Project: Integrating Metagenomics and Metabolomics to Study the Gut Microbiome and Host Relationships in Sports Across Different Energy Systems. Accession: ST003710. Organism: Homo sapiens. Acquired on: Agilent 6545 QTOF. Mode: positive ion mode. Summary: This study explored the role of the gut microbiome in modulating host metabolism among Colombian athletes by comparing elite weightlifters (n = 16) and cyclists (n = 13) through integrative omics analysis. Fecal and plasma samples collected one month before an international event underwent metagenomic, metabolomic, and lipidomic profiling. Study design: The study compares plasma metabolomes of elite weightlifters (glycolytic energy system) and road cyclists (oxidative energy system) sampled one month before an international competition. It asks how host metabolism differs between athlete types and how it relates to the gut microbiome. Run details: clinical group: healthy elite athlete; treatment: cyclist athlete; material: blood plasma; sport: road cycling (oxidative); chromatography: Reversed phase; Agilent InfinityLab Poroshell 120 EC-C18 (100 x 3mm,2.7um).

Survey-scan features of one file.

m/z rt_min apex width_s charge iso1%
83.086 15.08 6.9e3 5 - -
71.086 15.08 6.6e3 5 - -
221.227 15.08 6.0e3 5 - -
406.330 15.08 5.9e3 8 - -
137.132 15.08 5.9e3 5 - -
111.117 15.08 5.8e3 5 - -
85.101 15.08 5.3e3 5 - -
69.070 15.08 4.9e3 5 - -
433.211 15.08 4.8e3 4 - -
125.133 15.08 4.7e3 5 - -
599.465 15.08 3.6e3 11 1 59
151.148 15.08 2.5e3 8 - -
67.054 15.08 2.3e3 4 - -
426.208 15.08 2.2e3 4 - -
686.574 15.08 2.2e3 4 - -
55.055 15.08 2.1e3 6 - -
559.398 15.08 1.7e3 13 - -
628.540 15.08 1.7e3 10 - -
556.443 15.08 1.4e3 12 - -
728.580 15.08 1.3e3 6 - -
628.500 15.10 8.2e3 11 1 35
97.101 15.10 6.7e3 5 - -
533.383 15.10 4.9e3 4 - -
404.315 15.10 4.4e3 8 - -
279.233 15.10 4.0e3 9 - -
531.275 15.10 3.3e3 4 - -
578.420 15.10 3.2e3 6 - -
579.498 15.10 3.0e3 34 - -
395.362 15.10 2.7e3 7 - -
491.373 15.10 2.7e3 39 - -
559.473 15.10 2.6e3 48 - -
271.319 15.10 2.3e3 60 - -
493.389 15.10 2.2e3 15 - -
535.135 15.10 2.2e3 4 - -
515.372 15.10 2.1e3 5 - -
720.591 15.10 2.1e3 15 - -
165.164 15.10 2.0e3 4 - -
277.217 15.10 2.0e3 5 - -
573.448 15.10 2.0e3 23 - -
589.444 15.10 1.8e3 10 - -
707.539 15.10 1.8e3 30 - -
524.467 15.10 1.7e3 11 - -
149.036 15.10 1.6e3 23 - -
114.092 15.10 1.6e3 10 - -
281.248 15.11 6.1e3 12 - -
503.410 15.11 3.2e3 4 - -
552.484 15.11 3.1e3 15 - -
337.311 15.11 2.8e3 8 - -
489.356 15.11 2.6e3 9 - -
561.488 15.11 2.2e3 58 - -
355.340 15.11 2.1e3 8 - -
102.954 15.11 1.9e3 27 - -
553.486 15.11 1.8e3 10 - -
503.376 15.11 1.5e3 10 - -
636.464 15.11 1.4e3 12 - -
754.574 15.13 8.2e3 45 1 55
577.483 15.13 3.5e3 23 1 58
263.238 15.13 3.3e3 6 - -
852.553 15.13 3.3e3 61 - -
535.399 15.13 3.3e3 19 - -
524.371 15.13 2.7e3 20 - -
764.597 15.13 2.4e3 20 - -
716.522 15.13 1.8e3 13 - -
541.400 15.13 1.8e3 12 - -
854.622 15.13 1.3e3 7 - -
778.538 15.15 8.9e3 14 1 51
757.621 15.15 8.5e3 133 - -
584.474 15.15 8.2e3 11 - -
496.422 15.15 7.7e3 11 - -
764.559 15.15 7.6e3 50 1 58
774.586 15.15 5.4e3 12 - -
846.538 15.15 5.3e3 56 1 63
337.201 15.15 5.2e3 5 - -
802.537 15.15 5.2e3 43 1 49
788.559 15.15 5.0e3 8 1 49
797.589 15.15 4.8e3 13 - -
746.570 15.15 4.5e3 8 - -
726.506 15.15 3.3e3 17 1 52
778.571 15.15 2.9e3 41 - -
147.081 15.15 2.4e3 9 - -
239.149 15.15 2.4e3 12 - -
815.577 15.15 2.3e3 16 - -
821.589 15.15 2.2e3 28 - -
777.525 15.15 2.1e3 38 - -
826.587 15.15 2.0e3 12 - -
614.538 15.15 1.5e3 5 - -
817.644 15.15 1.5e3 9 - -
859.601 15.15 1.5e3 16 - -
805.613 15.16 4.5e3 36 - -
833.647 15.16 2.8e3 14 - -
825.557 15.16 2.8e3 38 - -
779.603 15.16 1.8e3 50 - -
87.936 15.16 1.8e3 15 - -
794.517 15.16 1.4e3 8 - -
580.503 15.16 1.4e3 12 - -
347.280 15.18 4.3e3 4 - -
364.306 15.18 2.6e3 5 - -
872.555 15.18 2.4e3 70 - -
338.377 15.18 2.1e3 16 - -
327.201 15.18 1.8e3 11 - -
728.518 15.18 1.5e3 9 - -
354.337 15.20 4.7e3 13 - -
319.300 15.20 3.3e3 16 - -
734.620 15.20 2.9e3 5 - -
776.568 15.20 2.4e3 85 - -
888.519 15.20 2.4e3 9 - -
600.479 15.20 2.0e3 5 - -
383.204 15.20 1.8e3 7 - -
508.458 15.21 3.6e3 13 - -
151.097 15.21 1.5e3 5 - -
887.515 15.21 1.4e3 23 - -
706.535 15.23 3.3e3 65 - -
497.425 15.23 2.7e3 10 - -
910.514 15.23 2.4e3 87 - -
753.562 15.23 2.2e3 7 - -
813.554 15.23 2.0e3 10 - -
628.376 15.23 2.0e3 19 - -
920.455 15.23 1.8e3 21 1 81
283.176 15.23 1.7e3 10 - -
664.459 15.23 1.7e3 22 - -
896.454 15.23 1.6e3 15 - -
212.238 15.23 1.4e3 11 - -
929.482 15.24 3.9e3 49 - -
652.349 15.24 3.5e3 5 - -
767.535 15.24 2.4e3 7 - -
447.406 15.24 2.3e3 12 - -
224.129 15.24 2.1e3 23 - -
802.579 15.24 2.0e3 15 - -
777.524 15.24 1.6e3 4 - -
776.602 15.24 1.3e3 15 - -
452.396 15.26 4.8e3 11 - -
672.529 15.26 4.5e3 6 1 49
825.553 15.26 3.0e3 55 - -
885.503 15.26 1.9e3 39 - -
615.460 15.26 1.6e3 17 - -
195.123 15.28 3.2e3 14 - -
464.432 15.28 3.0e3 15 - -
771.640 15.28 2.6e3 13 - -
944.454 15.28 2.3e3 51 1 83
873.558 15.28 1.8e3 23 - -
561.414 15.28 1.8e3 12 - -
956.508 15.28 1.7e3 24 - -
913.530 15.28 1.7e3 27 - -
656.495 15.28 1.5e3 20 - -
777.575 15.28 1.4e3 12 - -
129.018 15.29 2.4e3 15 - -
601.481 15.29 2.3e3 25 - -
700.525 15.29 2.2e3 30 - -
324.327 15.29 2.2e3 6 - -
774.567 15.31 4.8e3 11 - -
403.379 15.31 2.3e3 17 - -
391.343 15.31 1.8e3 11 - -
948.476 15.31 1.7e3 16 - -
612.471 15.31 1.5e3 8 - -
628.501 15.33 5.8e3 6 1 34
928.479 15.33 5.4e3 60 - -
800.615 15.33 2.6e3 55 - -
775.602 15.33 2.5e3 33 - -
826.562 15.33 2.1e3 77 - -
256.264 15.33 2.0e3 12 - -
844.619 15.33 1.8e3 15 - -
98.972 15.33 1.6e3 24 - -
779.571 15.33 1.4e3 6 - -
829.677 15.33 1.3e3 9 - -
788.671 15.34 5.3e3 8 - -
719.579 15.34 3.1e3 83 - -
720.589 15.34 2.6e3 73 - -
399.251 15.34 2.3e3 65 - -
888.504 15.34 1.7e3 10 - -
922.470 15.34 1.6e3 39 - -
802.591 15.34 1.5e3 5 - -
822.599 15.36 2.9e3 11 1 62
800.540 15.36 2.0e3 52 - -
283.264 15.36 1.8e3 18 - -
550.630 15.36 1.7e3 50 - -
584.475 15.38 6.7e3 6 1 32
184.099 15.38 4.8e3 86 - -
185.078 15.38 4.4e3 49 - -
772.034 15.38 1.9e3 18 - -
839.441 15.38 1.7e3 14 - -
946.467 15.38 1.6e3 22 - -
793.648 15.38 1.6e3 11 - -
911.504 15.38 1.6e3 11 - -
689.562 15.38 1.5e3 22 - -
103.956 15.38 1.3e3 9 - -
125.000 15.39 6.8e3 62 - -
718.580 15.39 4.8e3 107 - -
826.486 15.39 4.8e3 38 1 47
371.245 15.39 2.4e3 26 - -
758.026 15.39 1.7e3 9 - -
372.245 15.39 1.5e3 6 - -
889.526 15.39 1.5e3 10 - -
823.469 15.41 5.7e3 27 - -
823.541 15.41 3.8e3 7 - -
262.254 15.41 3.2e3 23 - -
62.929 15.41 2.5e3 70 - -
800.581 15.41 1.6e3 11 - -
536.405 15.41 1.5e3 14 - -
733.034 15.41 1.5e3 11 - -
540.449 15.43 7.0e3 6 1 53
